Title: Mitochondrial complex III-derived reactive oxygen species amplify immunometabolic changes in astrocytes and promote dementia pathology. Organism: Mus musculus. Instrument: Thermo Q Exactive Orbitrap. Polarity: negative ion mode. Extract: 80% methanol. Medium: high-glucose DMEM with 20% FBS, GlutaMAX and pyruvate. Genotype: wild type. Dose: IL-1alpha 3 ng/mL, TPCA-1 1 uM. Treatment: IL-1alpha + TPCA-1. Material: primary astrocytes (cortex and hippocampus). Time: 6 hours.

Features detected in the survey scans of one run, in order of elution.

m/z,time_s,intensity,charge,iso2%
305.032,776,4.2e4,-,-
216.013,776,3.4e4,-,-
197.056,776,3.1e4,-,-
149.035,776,3.0e4,-,-
336.876,776,2.9e4,-,-
199.007,776,2.8e4,-,-
133.007,778,3.2e5,-,-
133.004,778,8.3e4,-,-
706.812,778,7.5e4,-,-
532.826,778,6.6e4,-,-
155.010,778,4.7e4,-,-
307.080,778,4.6e4,-,-
195.020,778,3.9e4,-,-
143.046,778,3.7e4,-,-
188.056,778,3.5e4,-,-
71.014,779,3.0e5,-,-
434.863,779,1.1e5,-,-
428.855,779,9.2e4,-,-
336.886,779,6.9e4,-,-
96.995,779,6.1e4,-,-
728.791,779,5.1e4,-,-
401.936,779,5.1e4,-,-
82.041,779,4.9e4,-,-
201.135,779,3.9e4,-,-
142.025,779,3.9e4,-,-
121.040,779,3.6e4,-,-
95.014,779,3.6e4,-,-
143.054,779,3.3e4,-,-
87.045,779,3.2e4,-,-
128.072,779,3.0e4,-,-
281.124,779,2.6e4,-,-
308.098,780,1.8e5,-,-
133.056,780,1.6e5,-,-
532.841,780,1.3e5,-,-
112.015,780,1.1e5,-,-
630.817,780,8.1e4,-,-
458.852,780,6.7e4,-,-
414.857,780,5.2e4,-,-
434.930,780,4.1e4,-,-
163.040,780,4.0e4,-,-
129.092,780,3.9e4,-,-
176.035,780,3.6e4,-,-
454.838,780,3.5e4,-,-
180.030,780,3.5e4,-,-
434.851,780,3.3e4,-,-
281.978,781,3.2e5,-,-
166.993,781,1.9e5,-,-
162.020,781,9.7e4,-,-
406.075,781,7.9e4,-,-
379.955,781,7.8e4,-,-
136.891,781,5.8e4,-,-
101.061,781,5.7e4,-,-
126.056,781,5.5e4,-,-
523.057,781,5.3e4,-,-
160.061,781,5.3e4,-,-
163.051,781,4.1e4,-,-
119.025,781,4.0e4,-,-
169.025,781,3.6e4,-,-
134.024,781,3.1e4,-,-
501.877,781,2.7e4,-,-
274.025,782,3.6e5,-,-
133.054,782,2.0e5,-,-
336.954,782,8.5e4,-,-
114.002,782,5.4e4,-,-
149.024,782,5.2e4,-,-
254.936,782,4.2e4,-,-
266.967,784,1.3e5,-,-
252.973,784,1.2e5,-,-
156.066,784,8.1e4,-,-
331.947,784,7.3e4,-,-
138.031,784,6.6e4,-,-
165.055,784,6.5e4,-,-
165.030,784,4.1e4,-,-
256.236,784,3.5e4,-,-
145.025,784,3.4e4,-,-
290.981,785,9.4e4,-,-
941.844,785,6.4e4,-,-
115.076,785,6.0e4,-,-
139.999,785,4.6e4,-,-
350.950,785,4.3e4,-,-
113.061,785,3.3e4,-,-
294.083,785,2.7e4,-,-
196.013,786,8.5e4,-,-
919.865,786,8.1e4,-,-
156.001,786,8.0e4,-,-
147.020,786,7.3e4,-,-
233.154,786,5.4e4,-,-
215.005,786,4.9e4,-,-
351.104,786,3.4e4,-,-
314.894,786,2.8e4,-,-
308.992,787,1.2e5,-,-
72.993,787,1.0e5,-,-
232.939,787,6.1e4,-,-
133.008,789,3.4e5,-,-
241.012,789,2.2e5,-,-
821.888,789,1.7e5,-,-
126.031,789,1.2e5,-,-
272.947,789,9.9e4,-,-
133.024,789,9.6e4,-,-
185.082,789,6.8e4,-,-
180.059,789,5.1e4,-,-
832.878,789,4.3e4,-,-
128.030,789,4.0e4,-,-
338.988,790,1.7e5,-,-
283.264,790,9.4e4,-,-
701.942,790,8.2e4,-,-
272.480,790,7.5e4,-,-
133.052,790,5.6e4,-,-
135.031,790,5.6e4,-,-
114.028,790,4.9e4,-,-
217.003,790,4.5e4,-,-
131.091,790,3.8e4,-,-
311.469,791,3.4e5,-,-
203.023,791,2.9e5,-,-
843.869,791,7.4e4,-,-
257.176,791,7.4e4,-,-
392.903,791,7.3e4,-,-
563.934,791,7.0e4,-,-
176.943,791,4.3e4,-,-
724.412,791,4.0e4,-,-
508.012,791,3.2e4,-,-
126.499,791,3.1e4,-,-
282.462,792,2.5e5,-,-
264.976,792,1.8e5,-,-
313.462,792,1.8e5,-,-
286.478,792,1.3e5,2,-
236.987,792,9.9e4,-,-
626.436,792,9.8e4,-,-
609.961,792,9.5e4,-,-
127.040,792,8.4e4,-,-
94.972,792,6.6e4,-,-
361.452,792,5.7e4,-,-
661.978,792,5.3e4,-,-
187.010,792,4.9e4,-,-
822.890,792,4.8e4,-,-
939.406,792,4.4e4,-,-
155.071,792,3.8e4,-,-
118.051,794,3.7e5,-,-
527.955,794,3.0e5,2,-
252.490,794,2.2e5,-,-
674.923,794,1.8e5,1,-
316.954,794,1.3e5,-,-
565.961,794,9.9e4,-,-
734.901,794,8.1e4,1,-
159.066,794,7.3e4,-,-
187.097,794,5.9e4,-,-
879.431,794,5.9e4,-,-
636.926,794,4.6e4,-,-
321.480,794,4.4e4,-,-
908.960,794,4.4e4,-,-
783.890,794,4.4e4,-,-
823.886,794,4.1e4,-,-
121.040,794,4.0e4,-,-
136.048,794,3.8e4,-,-
891.415,794,2.7e4,-,-
535.037,795,2.2e5,-,-
576.946,795,1.8e5,2,-
349.054,795,1.3e5,-,-
156.912,795,1.2e5,-,-
109.041,795,1.2e5,-,-
647.916,795,1.1e5,-,-
311.970,795,1.1e5,-,-
125.044,795,9.5e4,-,-
830.444,795,8.3e4,-,-
97.041,795,5.7e4,-,-
685.913,795,5.3e4,-,-
144.038,795,4.4e4,-,-
315.958,795,4.0e4,-,-
830.944,795,3.7e4,-,-
447.031,795,3.5e4,-,-
283.461,795,3.5e4,-,-
127.999,795,3.3e4,-,-
145.087,795,2.7e4,-,-
319.043,796,8.0e4,-,-
260.860,796,6.4e4,-,-
604.968,796,6.3e4,-,-
212.980,796,6.1e4,-,-
122.033,796,4.5e4,-,-
253.093,796,4.4e4,-,-
80.438,796,2.8e4,-,-
546.502,797,1.5e5,2,-
745.893,797,1.1e5,1,-
675.423,797,9.7e4,2,-
595.491,797,8.0e4,2,-
157.050,797,5.4e4,-,-
704.456,797,3.1e4,-,-
128.040,797,2.9e4,-,-
663.024,798,9.9e4,-,-
140.012,798,5.6e4,-,-
123.902,798,4.9e4,-,-
735.403,798,4.5e4,2,-
536.068,798,3.9e4,-,-
308.968,798,3.8e4,-,-
240.080,798,3.2e4,-,-
149.009,800,3.3e5,-,-
454.976,800,1.2e5,-,-
565.001,800,1.1e5,-,-
587.030,800,6.1e4,-,-
141.264,800,5.5e4,-,-
527.971,800,4.5e4,-,-
130.039,800,3.8e4,-,-
648.918,800,3.8e4,-,-
178.044,800,3.6e4,-,-
87.045,800,3.6e4,-,-
172.061,800,3.5e4,-,-
664.972,800,2.9e4,-,-
72.009,800,2.9e4,-,-
157.123,801,1.2e5,-,-
685.007,801,9.1e4,-,-
358.948,801,4.7e4,-,-
270.002,801,3.9e4,-,-
141.056,801,3.5e4,-,-
180.066,801,3.3e4,-,-
782.983,802,4.8e4,-,-
203.140,802,4.0e4,-,-
181.062,802,2.6e4,-,-
165.019,803,1.7e5,-,-
225.985,803,5.6e4,-,-
198.899,803,3.4e4,-,-
226.003,803,3.3e4,-,-
150.019,803,3.1e4,-,-
130.014,803,2.9e4,-,-
180.030,803,2.8e4,-,-
378.981,803,2.6e4,-,-
488.877,805,3.1e4,-,-
414.868,805,2.7e4,-,-
194.955,806,7.4e4,-,-
135.031,806,4.5e4,-,-
128.040,806,3.3e4,-,-
512.822,807,3.0e5,-,-
500.972,807,1.5e5,-,-
742.068,807,1.5e5,1,-
255.913,807,8.0e4,-,-
142.998,807,6.6e4,-,-
610.798,807,6.5e4,-,-
136.991,807,5.9e4,-,-
108.045,807,4.3e4,-,-
840.044,807,3.8e4,-,-
414.846,808,2.7e5,-,-
510.860,808,9.3e4,-,-
127.004,808,6.8e4,-,-
176.928,808,3.5e4,-,-
101.036,808,2.9e4,-,-
95.976,810,1.6e5,-,-
352.890,810,1.3e5,-,-
194.939,810,1.1e5,-,-
432.856,810,8.8e4,-,-
287.995,810,8.6e4,-,-
458.853,810,7.0e4,-,-
354.838,810,6.3e4,-,-
200.986,810,5.5e4,-,-
173.009,810,5.4e4,-,-
428.856,810,4.8e4,-,-
195.950,810,4.2e4,-,-
352.849,810,3.2e4,-,-
256.917,810,3.1e4,-,-
608.836,810,3.0e4,-,-
121.040,810,2.9e4,-,-
374.913,810,2.6e4,-,-
236.903,811,2.8e5,-,-
275.088,811,1.3e5,-,-
272.924,811,4.1e4,-,-
436.827,811,4.0e4,-,-
143.054,811,2.9e4,-,-
194.934,811,2.6e4,-,-
314.880,812,2.6e5,-,-
193.953,812,2.2e5,-,-
394.846,812,1.6e5,-,-
135.945,812,1.5e5,-,-
532.841,812,9.6e4,-,-
137.940,812,6.0e4,-,-
378.886,812,5.3e4,-,-
330.879,812,4.9e4,-,-
474.812,812,4.6e4,-,-
315.879,812,3.1e4,-,-
332.890,812,3.0e4,-,-
534.802,813,7.7e4,-,-
194.956,813,7.6e4,-,-
404.053,813,7.0e4,-,-
256.910,813,5.7e4,-,-
135.050,813,5.4e4,-,-
630.818,813,5.0e4,-,-
227.015,813,4.4e4,-,-
296.869,813,4.4e4,-,-
413.870,813,4.1e4,-,-
275.872,813,3.7e4,-,-
643.116,813,3.5e4,-,-
162.041,813,3.5e4,-,-
374.846,813,2.8e4,-,-
273.013,815,2.0e5,-,-
414.858,815,5.3e4,-,-
157.062,815,4.5e4,-,-
272.019,815,3.5e4,-,-
154.982,815,3.1e4,-,-
180.059,815,3.0e4,-,-
532.825,816,7.2e4,-,-
370.989,816,4.3e4,-,-
271.930,816,3.8e4,-,-
169.025,816,3.6e4,-,-
176.020,816,3.5e4,-,-
456.846,816,3.3e4,-,-
296.894,816,3.3e4,-,-
552.802,816,3.2e4,-,-
434.864,817,1.6e5,-,-
182.997,817,1.6e5,-,-
139.007,817,5.1e4,-,-
625.185,817,4.5e4,-,-
476.958,817,4.0e4,-,-
142.014,817,3.8e4,-,-
179.020,817,2.8e4,-,-
158.009,817,2.7e4,-,-
236.056,817,2.6e4,-,-
632.781,819,3.8e4,-,-
198.959,819,3.1e4,-,-
332.980,819,2.8e4,-,-
274.872,820,2.0e5,-,-
184.977,820,8.7e4,-,-
361.029,820,7.1e4,-,-
378.981,820,3.5e4,-,-
337.000,820,3.2e4,-,-
342.929,821,3.0e5,-,-
369.976,821,2.1e5,-,-
194.956,821,4.9e4,-,-
135.031,821,4.7e4,-,-
188.056,821,2.6e4,-,-
402.010,822,2.3e5,-,-
445.016,822,1.6e5,-,-
457.993,822,8.3e4,-,-
261.073,822,5.5e4,-,-
157.025,822,4.1e4,-,-
156.912,824,1.6e5,-,-
184.992,824,1.0e5,-,-
158.910,824,8.8e4,-,-
611.184,824,4.2e4,-,-
905.074,824,3.8e4,-,-
149.994,824,2.8e4,-,-
243.062,824,2.6e4,-,-
246.062,825,1.2e5,-,-
807.098,825,1.0e5,1,-
338.066,825,8.4e4,-,-
184.973,825,4.2e4,-,-
317.099,825,4.1e4,-,-
927.055,825,3.9e4,-,-
667.527,825,2.6e4,-,-
306.067,826,2.4e5,2,-
829.080,826,1.0e5,1,-
184.997,826,5.2e4,-,-
247.166,826,3.6e4,-,-
242.080,826,3.2e4,-,-
185.056,826,2.6e4,-,-
166.014,826,2.6e4,-,-
205.035,827,2.2e5,-,-
633.127,827,1.9e5,1,-
731.104,827,1.5e5,1,-
247.057,827,5.0e4,-,-
753.083,827,3.6e4,-,-
263.962,827,3.4e4,-,-
851.058,827,3.3e4,-,-
178.044,827,3.3e4,-,-
818.589,827,2.5e4,-,-
190.035,829,2.4e5,-,-
184.978,829,1.3e5,-,-
586.059,829,6.4e4,-,-
173.082,829,4.6e4,-,-
155.035,829,2.7e4,-,-
151.061,829,2.6e4,-,-
340.940,830,1.4e5,-,-
797.137,830,7.2e4,-,-
242.985,830,6.1e4,-,-
302.010,830,5.7e4,-,-
287.963,830,5.7e4,-,-
376.010,830,4.7e4,-,-
202.029,830,4.3e4,-,-
102.056,831,8.4e4,-,-
285.911,831,5.0e4,-,-
376.028,831,4.9e4,-,-
492.069,831,3.6e4,-,-
304.932,831,3.1e4,-,-
98.967,832,2.5e5,-,-
261.007,832,1.9e5,-,-
288.959,832,1.9e5,-,-
215.033,832,1.7e5,-,-
281.969,832,1.7e5,-,-
135.895,832,1.3e5,-,-
206.967,832,9.7e4,-,-
176.981,832,9.3e4,-,-
117.056,832,8.3e4,-,-
500.901,832,6.0e4,-,-
447.000,832,4.3e4,-,-
106.041,832,4.0e4,-,-
142.026,832,3.3e4,-,-
140.012,832,3.3e4,-,-
377.013,832,2.8e4,-,-
134.036,832,2.7e4,-,-
319.007,832,2.6e4,-,-
380.939,834,1.8e5,-,-
554.123,834,1.1e5,1,-
378.964,834,7.4e4,-,-
412.934,834,5.2e4,-,-
121.041,834,3.6e4,-,-
